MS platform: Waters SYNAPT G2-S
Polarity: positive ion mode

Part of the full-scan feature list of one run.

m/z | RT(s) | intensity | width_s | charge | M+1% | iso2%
765.0849 | 890 | 1.2e4 | 14 | - | - | -
764.9116 | 890 | 9.4e3 | 65 | - | - | -
763.3955 | 890 | 6.0e3 | 26 | - | - | -
749.3819 | 890 | 3.7e3 | 21 | - | - | -
814.1004 | 890 | 2.7e3 | 30 | - | - | -
689.1975 | 895 | 1.2e4 | 16 | - | - | -
291.1542 | 895 | 1.2e4 | 25 | - | - | -
273.1439 | 895 | 1.1e4 | 25 | - | - | -
746.7138 | 895 | 8.8e3 | 21 | - | - | -
746.1221 | 895 | 8.4e3 | 26 | - | - | -
829.0556 | 895 | 8.2e3 | 39 | - | - | -
828.2871 | 895 | 8.1e3 | 30 | 2 | 77 | -
688.8871 | 895 | 8.0e3 | 21 | - | - | -
689.1257 | 895 | 6.7e3 | 17 | - | - | -
818.1473 | 895 | 6.3e3 | 12 | - | - | -
817.4126 | 895 | 5.9e3 | 35 | - | - | -
746.1385 | 895 | 5.0e3 | 30 | - | - | -
814.6979 | 895 | 4.6e3 | 30 | - | - | -
814.2810 | 895 | 4.4e3 | 38 | - | - | -
817.6812 | 895 | 4.4e3 | 21 | - | - | -
822.4135 | 895 | 3.4e3 | 26 | - | - | -
746.5571 | 899 | 1.2e4 | 21 | - | - | -
689.0458 | 899 | 9.6e3 | 17 | - | - | -
688.9691 | 899 | 9.0e3 | 25 | - | - | -
814.6018 | 899 | 8.8e3 | 46 | - | - | -
828.8729 | 899 | 7.4e3 | 21 | - | - | -
651.1121 | 899 | 7.1e3 | 35 | - | - | -
816.2314 | 899 | 6.3e3 | 42 | - | - | -
816.1481 | 899 | 5.2e3 | 42 | - | - | -
759.8056 | 899 | 4.6e3 | 33 | - | - | -
764.8044 | 899 | 4.5e3 | 34 | - | - | -
828.9664 | 899 | 4.1e3 | 39 | 3 | 213 | -
816.4150 | 899 | 4.0e3 | 55 | - | - | -
748.2960 | 899 | 3.9e3 | 17 | - | - | -
781.4089 | 899 | 3.6e3 | 35 | - | - | -
815.9711 | 899 | 3.2e3 | 21 | - | - | -
830.6905 | 899 | 2.9e3 | 33 | - | - | -
158.0923 | 903 | 6.1e3 | 33 | - | - | -
635.1392 | 903 | 4.0e3 | 38 | - | - | -
689.2060 | 903 | 4.0e3 | 21 | - | - | -
484.1149 | 903 | 3.5e3 | 30 | - | - | -
136.0618 | 903 | 3.3e3 | 33 | - | - | -
829.7648 | 908 | 1.2e4 | 30 | - | - | -
348.0694 | 908 | 5.1e3 | 42 | - | - | -
842.4194 | 908 | 3.5e3 | 14 | - | - | -
508.7580 | 911 | 4.9e3 | 26 | 2 | 69 | -
527.1560 | 911 | 4.3e3 | 22 | - | - | -
828.4125 | 911 | 3.7e3 | 26 | - | - | -
297.1438 | 911 | 2.4e3 | 33 | - | - | -
261.1443 | 911 | 1.9e3 | 29 | - | - | -
347.1207 | 916 | 1.2e4 | 42 | - | - | -
404.1739 | 916 | 1.1e4 | 29 | 1 | 25 | -
360.1844 | 916 | 5.7e3 | 24 | - | - | -
298.1868 | 920 | 7.7e3 | 33 | 1 | 18 | -
205.1549 | 920 | 5.1e3 | 33 | - | - | -
317.2180 | 920 | 4.7e3 | 24 | - | - | -
619.2537 | 920 | 4.4e3 | 29 | - | - | -
380.0940 | 920 | 2.4e3 | 29 | - | - | -
162.1125 | 920 | 1.8e3 | 111 | - | - | -
130.0862 | 920 | 1.7e3 | 26 | - | - | -
347.2276 | 920 | 1.7e3 | 24 | - | - | -
385.7224 | 920 | 1.6e3 | 33 | - | - | -
239.1137 | 925 | 8.8e3 | 38 | - | - | -
381.0785 | 925 | 3.3e3 | 29 | - | - | -
104.1072 | 925 | 3.1e3 | 38 | - | - | -
783.9807 | 925 | 2.0e3 | 21 | - | - | -
236.9925 | 925 | 1.6e3 | 21 | - | - | -
307.0433 | 925 | 1.5e3 | 38 | - | - | -
296.0654 | 928 | 6.0e3 | 34 | - | - | -
258.1100 | 928 | 2.0e3 | 33 | - | - | -
610.8281 | 928 | 1.4e3 | 21 | 2 | 78 | -
423.0899 | 928 | 1.4e3 | 34 | - | - | -
330.1658 | 928 | 1.3e3 | 29 | - | - | -
616.1712 | 928 | 1.2e3 | 34 | - | - | -
150.1128 | 928 | 1.1e3 | 136 | - | - | -
773.6100 | 932 | 1.5e3 | 12 | - | - | -
519.1770 | 932 | 1.3e3 | 21 | - | - | -
375.0959 | 932 | 1.2e3 | 21 | - | - | -
747.5851 | 932 | 9.9e2 | 24 | - | - | -
115.0870 | 932 | 9.7e2 | 16 | - | - | -
365.2773 | 932 | 8.6e2 | 234 | - | - | -
482.2694 | 932 | 7.7e2 | 41 | - | - | -
627.1983 | 937 | 8.2e3 | 29 | 1 | 24 | -
785.6033 | 937 | 1.8e3 | 25 | 1 | 75 | -
688.1880 | 937 | 1.6e3 | 38 | - | - | -
811.6169 | 937 | 1.5e3 | 21 | - | - | -
816.6376 | 937 | 1.5e3 | 29 | - | - | -
825.6360 | 937 | 1.1e3 | 33 | - | - | -
745.5469 | 937 | 8.6e2 | 209 | - | - | -
322.2125 | 937 | 6.2e2 | 21 | - | - | -
801.6299 | 940 | 6.2e3 | 29 | 1 | 63 | -
813.6322 | 940 | 5.5e3 | 25 | 1 | 59 | -
787.6163 | 940 | 4.9e3 | 21 | 1 | 47 | -
839.6472 | 940 | 4.6e3 | 25 | 1 | 44 | -
775.6154 | 940 | 3.6e3 | 22 | 1 | 46 | -
504.1063 | 940 | 2.5e3 | 136 | - | - | -
209.0106 | 940 | 2.2e3 | 53 | - | - | -
799.6194 | 940 | 2.1e3 | 22 | - | - | -
297.0452 | 940 | 1.5e3 | 124 | - | - | -
792.7069 | 940 | 1.4e3 | 25 | - | - | -
